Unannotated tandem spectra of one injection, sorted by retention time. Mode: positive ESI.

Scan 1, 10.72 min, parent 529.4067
Product m/z,Intensity
527.4004,4
529.4077,100

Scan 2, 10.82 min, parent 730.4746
Product m/z,Intensity
133.0887,6
144.0763,6
188.1066,6
728.4899,5
730.4741,100

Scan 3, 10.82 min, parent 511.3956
Product m/z,Intensity
511.3962,100

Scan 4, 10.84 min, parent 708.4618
Product m/z,Intensity
133.0868,5
144.0756,14
708.4625,100

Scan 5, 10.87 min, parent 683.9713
Product m/z,Intensity
133.0878,100
144.0748,54
166.0870,67
177.1124,27
188.1024,33
377.2137,46
421.2473,27

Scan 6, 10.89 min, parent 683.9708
Product m/z,Intensity
117.0871,45
133.0867,100
144.0742,88
166.0851,42
177.1130,53
311.2927,55
377.2206,40

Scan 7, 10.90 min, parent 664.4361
Product m/z,Intensity
133.0866,4
144.0751,6
177.1117,9
661.4723,7
664.4361,100

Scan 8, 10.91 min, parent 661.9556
Product m/z,Intensity
133.0854,5
144.0781,8
166.0919,6
177.1134,15
188.1048,11
377.2136,8
659.4678,100

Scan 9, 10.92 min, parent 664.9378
Product m/z,Intensity
188.1053,5
661.4799,6
664.9379,100

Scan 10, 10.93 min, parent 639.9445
Product m/z,Intensity
133.0853,82
144.0785,57
166.0908,61
177.1148,100
210.1159,63
311.2961,65
421.2414,65

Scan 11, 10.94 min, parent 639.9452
Product m/z,Intensity
133.0857,100
144.0755,83
166.0869,64
175.1022,31
177.1134,90
188.1062,53
221.1400,48
311.2955,88
421.2417,36
471.3307,34

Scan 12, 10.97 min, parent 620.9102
Product m/z,Intensity
144.0735,8
177.1135,7
188.1048,6
378.2103,6
421.2347,8
617.4457,6
618.4535,6
620.9112,100

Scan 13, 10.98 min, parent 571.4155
Product m/z,Intensity
571.4183,100

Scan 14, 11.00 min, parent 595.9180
Product m/z,Intensity
133.0849,95
144.0778,100
166.0879,40
177.1130,53
333.1902,43
375.1980,36

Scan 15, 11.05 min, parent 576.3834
Product m/z,Intensity
177.1116,7
188.1021,8
576.3845,100

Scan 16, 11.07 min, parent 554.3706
Product m/z,Intensity
166.0891,7
554.3687,100

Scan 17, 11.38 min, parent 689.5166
Product m/z,Intensity
689.4111,3
689.5168,100

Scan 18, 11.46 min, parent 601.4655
Product m/z,Intensity
601.4659,100

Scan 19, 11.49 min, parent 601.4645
Product m/z,Intensity
599.4434,4
601.4633,100

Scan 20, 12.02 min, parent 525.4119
Product m/z,Intensity
522.6015,5
523.6028,4
525.4125,100

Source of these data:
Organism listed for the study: Homo sapiens
Mass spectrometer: maXis
Health: asthma
Material: child mattress dust
Dataset: Mattress Dust
Accession: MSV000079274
